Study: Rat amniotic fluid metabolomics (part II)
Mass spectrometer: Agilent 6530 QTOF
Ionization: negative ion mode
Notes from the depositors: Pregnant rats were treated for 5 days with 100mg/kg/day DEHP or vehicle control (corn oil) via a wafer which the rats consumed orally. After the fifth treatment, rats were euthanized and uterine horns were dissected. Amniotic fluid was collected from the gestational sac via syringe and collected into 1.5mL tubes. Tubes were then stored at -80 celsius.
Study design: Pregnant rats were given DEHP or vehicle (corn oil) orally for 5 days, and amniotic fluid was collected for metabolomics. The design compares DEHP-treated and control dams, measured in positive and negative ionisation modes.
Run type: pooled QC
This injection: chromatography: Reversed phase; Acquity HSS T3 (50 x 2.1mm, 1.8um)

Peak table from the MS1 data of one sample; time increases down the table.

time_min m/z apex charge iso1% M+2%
3.07 330.116 5.0e3 1 17 -
3.11 349.066 9.4e2 - - -
3.12 422.063 1.4e3 - - -
3.12 308.088 1.2e3 - - -
3.12 370.044 1.1e3 - - -
3.12 344.978 1.0e3 - - -
3.13 527.179 4.5e3 - - -
3.14 768.271 9.6e2 - - -
3.15 527.109 2.2e3 - - -
3.15 406.023 9.9e2 - - -
3.16 349.063 1.3e3 - - -
3.16 288.091 1.1e3 - - -
3.16 344.047 2.8e3 1 19 -
3.17 416.050 2.5e3 - - -
3.17 982.988 1.3e3 - - -
3.20 277.066 2.2e3 - - -
3.20 254.221 1.3e3 - - -
3.22 340.036 1.0e3 - - -
3.24 302.057 2.5e3 - - -
3.24 595.163 1.6e3 - - -
3.24 242.945 1.5e3 - - -
3.24 308.089 1.2e3 - - -
3.25 349.065 1.4e3 1 28 -
3.25 355.082 1.1e3 - - -
3.25 346.104 9.9e2 - - -
3.25 307.997 9.8e2 - - -
3.26 345.974 2.9e3 1 19 23
3.26 589.154 2.3e3 - - -
3.26 579.139 2.3e3 - - -
3.26 758.247 2.1e3 1 31 46
3.26 993.323 1.2e3 1 55 55
3.26 768.264 1.2e3 - - -
3.27 342.970 3.4e3 - - -
3.27 146.082 3.3e3 - - -
3.27 378.944 2.1e3 - - -
3.27 762.257 1.8e3 1 33 -
3.27 380.942 1.7e3 - - -
3.27 462.189 1.5e3 - - -
3.27 475.169 1.2e3 - - -
3.27 711.244 9.4e2 - - -
3.28 527.110 4.9e3 1 30 33
3.28 382.100 4.8e3 1 18 -
3.28 96.961 4.7e3 - - -
3.28 490.126 3.6e3 - - -
3.28 710.245 2.7e3 1 36 -
3.28 511.137 2.6e3 - - -
3.28 941.381 2.2e3 1 49 -
3.28 344.971 2.1e3 - - -
3.28 306.992 2.0e3 - - -
3.28 481.178 2.0e3 1 23 -
3.28 491.132 1.9e3 1 24 -
3.28 380.945 1.9e3 - - -
3.28 752.230 1.8e3 1 41 -
3.28 526.105 1.8e3 - - -
3.28 332.096 1.8e3 - - -
3.28 573.129 1.5e3 - - -
3.28 678.291 1.0e3 - - -
3.28 88.988 9.6e2 - - -
3.29 453.095 1.7e3 1 32 -
3.29 286.241 1.3e3 - - -
3.29 513.131 1.1e3 - - -
3.29 358.056 9.7e2 - - -
3.30 343.977 4.1e3 - - -
3.33 358.148 4.8e3 - - -
3.33 279.988 1.0e3 - - -
3.36 149.027 1.9e3 - - -
3.36 178.973 9.8e2 - - -
3.36 102.957 2.0e3 - - -
3.38 217.022 1.5e3 - - -
3.41 157.012 2.5e3 - - -
3.41 180.972 2.3e3 - - -
3.41 232.917 1.2e3 - - -
3.41 164.932 3.3e3 - - -
3.41 310.931 1.3e3 - - -
3.42 304.915 1.2e3 - - -
3.43 197.023 1.2e3 - - -
3.43 207.050 1.0e3 - - -
3.45 242.943 4.0e3 - - -
3.46 248.962 1.6e3 - - -
3.46 178.976 1.3e3 - - -
3.47 247.014 1.4e3 - - -
3.47 166.924 1.3e3 - - -
3.47 235.924 9.7e2 - - -
3.48 146.982 1.7e3 - - -
3.49 175.009 5.0e3 - - -
3.49 177.011 1.9e3 - - -
3.49 270.096 1.1e3 - - -
3.50 229.069 3.5e3 - - -
3.51 342.152 1.1e3 - - -
3.51 343.127 1.7e3 - - -
3.52 334.045 1.3e3 - - -
3.52 331.023 9.8e2 - - -
3.53 561.107 9.9e2 - - -
3.54 253.119 2.2e3 - - -
3.54 274.068 1.6e3 - - -
3.54 164.937 1.1e3 - - -
3.54 398.165 1.1e3 - - -
3.54 307.069 9.8e2 - - -
3.55 272.073 4.4e3 - - -
3.55 303.073 9.6e2 - - -
3.56 497.140 4.1e3 - - -
3.56 323.022 2.7e3 - - -
3.56 265.035 2.3e3 - - -
3.56 719.190 1.5e3 - - -
3.56 709.167 1.3e3 - - -
3.56 549.097 1.2e3 - - -
3.56 500.137 1.0e3 - - -
3.56 708.178 1.0e3 - - -
3.56 145.052 2.2e3 - - -
3.56 135.030 1.8e3 - - -
3.56 559.111 1.5e3 - - -
3.56 398.169 1.2e3 - - -
3.56 710.173 1.1e3 - - -
3.56 213.006 1.1e3 - - -
3.56 221.094 1.1e3 - - -
3.56 195.113 1.0e3 - - -
3.56 552.092 9.9e2 1 50 52
3.57 649.210 4.6e3 1 47 -
3.57 487.113 3.4e3 1 39 -
3.57 870.259 3.0e3 1 52 59
3.57 207.079 2.1e3 - - -
3.57 868.263 2.0e3 1 53 -
3.57 249.088 1.9e3 - - -
3.57 256.078 1.5e3 - - -
3.57 839.309 1.4e3 1 65 -
3.57 881.290 1.4e3 1 64 99
3.57 702.145 1.2e3 - - -
3.57 550.094 1.2e3 - - -
3.57 204.213 1.2e3 - - -
3.57 488.114 9.8e2 - - -
3.58 655.225 4.9e3 1 48 -
3.58 499.134 3.1e3 - - -
3.58 877.277 2.5e3 1 63 69
3.58 483.092 1.9e3 - - -
3.58 249.086 1.8e3 - - -
3.58 875.279 1.8e3 1 51 -
3.58 481.096 1.7e3 - - -
3.58 144.066 1.6e3 - - -
3.58 498.144 1.5e3 - - -
3.58 421.216 1.4e3 1 21 -
3.58 715.179 1.3e3 1 44 -
3.58 523.142 1.1e3 1 36 68
3.59 240.078 4.4e3 - - -
3.59 489.109 3.7e3 1 31 -
3.59 841.305 2.3e3 1 58 60
3.59 405.223 2.2e3 - - -
3.59 300.072 1.6e3 - - -
3.59 717.190 1.6e3 1 49 -
3.59 551.087 1.1e3 - - -
3.59 384.164 1.1e3 - - -
3.59 251.077 1.1e3 - - -
3.59 885.287 1.1e3 - - -
3.59 495.116 9.7e2 - - -
3.59 667.179 9.5e2 1 51 -
3.60 301.066 3.1e3 1 26 -
3.60 713.181 9.8e2 - - -
3.60 428.180 9.5e2 - - -
3.61 325.017 1.5e3 - - -
3.61 307.072 1.2e3 - - -
3.61 339.057 3.9e3 - - -
3.61 335.036 2.5e3 - - -
3.62 323.018 2.1e3 - - -
3.62 329.028 1.6e3 - - -
3.62 341.052 1.5e3 - - -
3.62 239.010 1.3e3 - - -
3.62 129.056 1.1e3 - - -
3.63 401.029 2.1e3 - - -
3.63 317.094 9.7e2 - - -
3.63 391.002 9.4e2 - - -
3.64 310.114 1.2e3 - - -
3.64 315.094 1.1e3 - - -
3.64 179.055 9.7e2 - - -
3.65 89.025 2.7e3 - - -
3.66 157.011 2.9e3 - - -
3.66 215.033 1.6e3 - - -
3.66 201.038 1.6e3 - - -
3.68 146.982 2.2e3 - - -
3.68 197.023 1.3e3 - - -
3.69 207.050 1.1e3 - - -
3.70 178.974 1.4e3 - - -
3.75 235.925 9.8e2 - - -
3.81 249.037 3.0e3 - - -
3.81 197.024 1.2e3 - - -
3.81 239.009 1.2e3 - - -
3.83 304.913 1.2e3 - - -
3.85 422.113 1.6e3 - - -
3.86 308.135 2.2e3 1 19 -
3.86 178.979 1.6e3 - - -
3.86 473.193 3.1e3 1 36 49
3.86 316.004 1.7e3 - - -
3.87 437.217 1.5e3 1 31 -
3.87 332.097 1.5e3 - - -
3.87 286.090 1.4e3 - - -
3.88 318.003 1.7e3 - - -
3.88 265.112 1.3e3 - - -
3.91 218.981 1.2e3 - - -
3.91 175.959 9.8e2 - - -
3.94 102.956 2.3e3 - - -
3.95 322.139 1.1e3 - - -
3.96 248.961 2.1e3 - - -
3.96 178.976 1.5e3 - - -
3.98 207.931 1.1e3 - - -
3.99 197.023 1.3e3 - - -
4.00 232.915 1.5e3 - - -
4.00 181.048 1.4e3 - - -
4.01 215.033 1.5e3 - - -
4.01 190.927 1.4e3 - - -
4.03 137.024 1.4e3 - - -
4.05 196.061 1.9e3 - - -
4.06 190.053 1.6e3 - - -
4.06 308.081 9.8e2 - - -
4.07 235.925 1.0e3 - - -
4.10 310.931 1.6e3 - - -
4.14 284.125 4.2e3 1 15 -
4.16 227.105 1.0e3 - - -
4.21 232.917 1.4e3 - - -
4.21 158.082 2.0e3 - - -
4.22 222.077 3.0e3 - - -
4.25 269.070 9.8e2 - - -
4.25 199.050 9.5e2 - - -
4.27 198.047 1.7e3 - - -
4.29 265.031 3.1e3 - - -
4.29 327.001 2.6e3 - - -
4.29 254.080 1.2e3 - - -
4.30 203.082 2.1e3 - - -
4.30 349.089 1.5e3 - - -
4.30 343.072 1.5e3 - - -
4.30 333.025 1.1e3 - - -
4.31 255.001 9.5e2 - - -
4.31 394.987 1.1e3 - - -
4.31 316.970 9.9e2 - - -
4.32 241.069 3.6e3 - - -
4.32 191.018 1.2e3 - - -
4.37 145.043 3.3e3 - - -
4.37 181.018 1.4e3 - - -
4.38 316.965 9.6e2 - - -
4.41 260.130 1.8e3 - - -
4.43 198.048 1.1e3 - - -
4.46 426.145 1.0e3 - - -
4.49 386.114 9.3e2 - - -
4.56 178.976 1.7e3 - - -
4.56 343.083 1.1e3 - - -
4.56 378.918 1.0e3 - - -
4.57 281.111 4.1e3 - - -
4.58 203.001 2.3e3 - - -
4.58 248.963 1.7e3 - - -
4.58 317.089 1.0e3 - - -
4.59 349.099 1.0e3 - - -
4.60 232.915 1.5e3 - - -
4.61 215.032 1.5e3 - - -
4.61 197.035 1.4e3 - - -
4.63 182.046 1.1e3 - - -
4.64 138.056 2.0e3 - - -
4.65 191.019 1.3e3 - - -
4.69 241.069 3.5e3 - - -
4.69 160.842 1.1e3 - - -
4.70 189.011 4.0e3 - - -
4.70 327.001 3.1e3 1 15 -
4.70 333.026 1.6e3 - - -
4.71 343.071 4.0e3 - - -
4.71 349.088 3.1e3 - - -
4.71 248.985 2.3e3 - - -
4.71 339.060 1.8e3 - - -
4.71 255.001 1.5e3 - - -
4.71 427.130 1.4e3 1 36 -
4.71 162.838 1.3e3 - - -
4.71 394.989 1.2e3 - - -
4.71 495.116 1.1e3 - - -
4.71 130.161 1.1e3 - - -
4.71 411.058 1.8e3 - - -
4.71 433.145 1.8e3 1 21 -
4.71 85.067 1.2e3 - - -
4.73 265.030 4.5e3 - - -
4.73 417.074 1.0e3 - - -
4.74 188.017 1.4e3 - - -
4.76 330.097 1.1e3 - - -
4.76 316.971 1.1e3 - - -
4.78 333.021 1.3e3 - - -
4.79 246.038 1.4e3 - - -
4.81 248.979 2.1e3 - - -
4.81 225.053 9.4e2 - - -
4.88 188.035 2.2e3 - - -
4.89 130.963 1.2e3 - - -
4.92 121.029 1.7e3 - - -
4.95 232.916 1.7e3 - - -
4.95 207.930 1.0e3 - - -
4.98 300.106 1.3e3 - - -
4.98 130.083 1.0e3 - - -
5.00 304.914 1.5e3 - - -
5.01 303.109 1.3e3 - - -
5.03 157.011 1.9e3 - - -
5.04 315.096 3.2e3 - - -
5.06 230.103 3.4e3 - - -
5.07 178.976 1.6e3 - - -
5.10 179.054 9.9e2 - - -
5.12 130.964 1.1e3 - - -
5.14 248.961 1.8e3 - - -
5.16 207.931 1.1e3 - - -
5.20 235.924 1.1e3 - - -
5.24 261.103 4.1e3 1 17 -
5.24 259.108 1.1e3 - - -
5.27 222.012 1.5e3 - - -
5.29 273.013 2.9e3 - - -
5.29 256.967 2.0e3 - - -
5.29 222.015 1.2e3 - - -
5.30 249.050 3.3e3 1 15 -
5.30 334.983 2.9e3 1 15 -
5.31 359.034 1.9e3 - - -
5.31 233.024 1.3e3 - - -
5.31 207.050 1.2e3 - - -
5.32 202.072 1.0e3 - - -
5.32 324.953 1.0e3 - - -
5.33 130.961 1.1e3 - - -
5.33 402.973 1.0e3 - - -
5.34 347.113 1.0e3 - - -
5.40 130.087 1.7e3 - - -
5.42 242.013 9.5e2 - - -
5.43 304.914 1.5e3 - - -
5.44 232.913 1.8e3 - - -
5.44 248.112 1.1e3 - - -
5.44 215.031 9.7e2 - - -
5.48 191.020 1.2e3 - - -
5.50 199.057 1.6e3 - - -
5.51 448.948 1.3e3 - - -
5.51 235.926 1.1e3 - - -
5.51 363.144 9.8e2 - - -
5.51 270.938 9.6e2 - - -
5.52 280.966 1.8e3 - - -
5.62 260.053 1.1e3 - - -
5.64 151.040 1.8e3 - - -
5.65 371.124 1.1e3 - - -
5.66 479.115 1.5e3 1 27 -
5.67 197.024 1.1e3 - - -
5.68 215.032 9.7e2 - - -
5.70 248.961 1.9e3 - - -
5.72 191.020 1.1e3 - - -
5.73 130.963 1.1e3 - - -
5.74 363.109 9.8e2 - - -
5.77 130.964 1.1e3 - - -
5.78 188.092 3.2e3 - - -
5.78 256.953 9.4e2 - - -
5.79 332.125 2.3e3 1 23 -
5.84 213.983 1.1e3 - - -
5.87 175.959 9.6e2 - - -
5.92 310.930 2.2e3 - - -
5.92 336.072 1.1e3 - - -
5.92 378.918 1.0e3 - - -
5.93 197.022 1.2e3 - - -
6.01 256.952 9.8e2 - - -
6.08 235.925 1.1e3 - - -
6.11 199.057 3.1e3 - - -
6.14 189.029 1.7e3 - - -
6.17 130.963 1.4e3 - - -
6.27 311.067 1.7e3 1 19 -
6.27 215.033 1.1e3 - - -
6.27 158.082 2.2e3 - - -
6.28 279.057 1.7e3 - - -
6.32 189.031 1.1e3 - - -
6.35 419.087 9.9e2 - - -
6.37 397.105 1.9e3 - - -
6.37 189.029 1.5e3 - - -
6.37 199.058 3.1e3 - - -
6.37 429.116 2.3e3 1 33 -
6.45 317.076 1.4e3 - - -
6.46 178.976 1.7e3 - - -
6.53 175.959 1.0e3 - - -
6.55 338.088 1.3e3 - - -
6.57 189.044 1.1e3 - - -
6.57 136.862 1.0e3 - - -
6.60 381.111 2.3e3 1 18 37
6.62 413.121 3.7e3 1 25 -
6.62 403.091 1.7e3 - - -
6.62 481.108 9.7e2 - - -
6.62 283.133 3.2e3 1 17 -
6.62 403.095 1.5e3 - - -
6.65 300.901 1.1e3 - - -
6.67 310.929 1.6e3 - - -
6.68 283.083 2.5e3 - - -
6.69 273.091 1.6e3 - - -
6.74 248.961 2.0e3 - - -
6.80 172.097 2.7e3 - - -
6.80 190.927 1.1e3 - - -
6.81 166.924 1.8e3 - - -
6.83 232.915 1.8e3 - - -
6.85 175.050 1.4e3 - - -
6.85 161.046 1.1e3 - - -
6.86 178.973 1.6e3 - - -
6.87 316.946 9.8e2 - - -
6.90 192.066 1.6e3 - - -
6.90 178.977 1.4e3 - - -
6.92 130.963 1.3e3 - - -
6.96 215.033 9.5e2 - - -
6.97 199.013 1.4e3 - - -
6.97 378.917 9.6e2 - - -
7.01 268.064 1.2e3 - - -
7.01 138.019 1.1e3 - - -
7.05 233.042 1.9e3 - - -
7.05 161.046 1.1e3 - - -
7.07 256.954 1.0e3 - - -
7.07 166.058 1.2e3 - - -
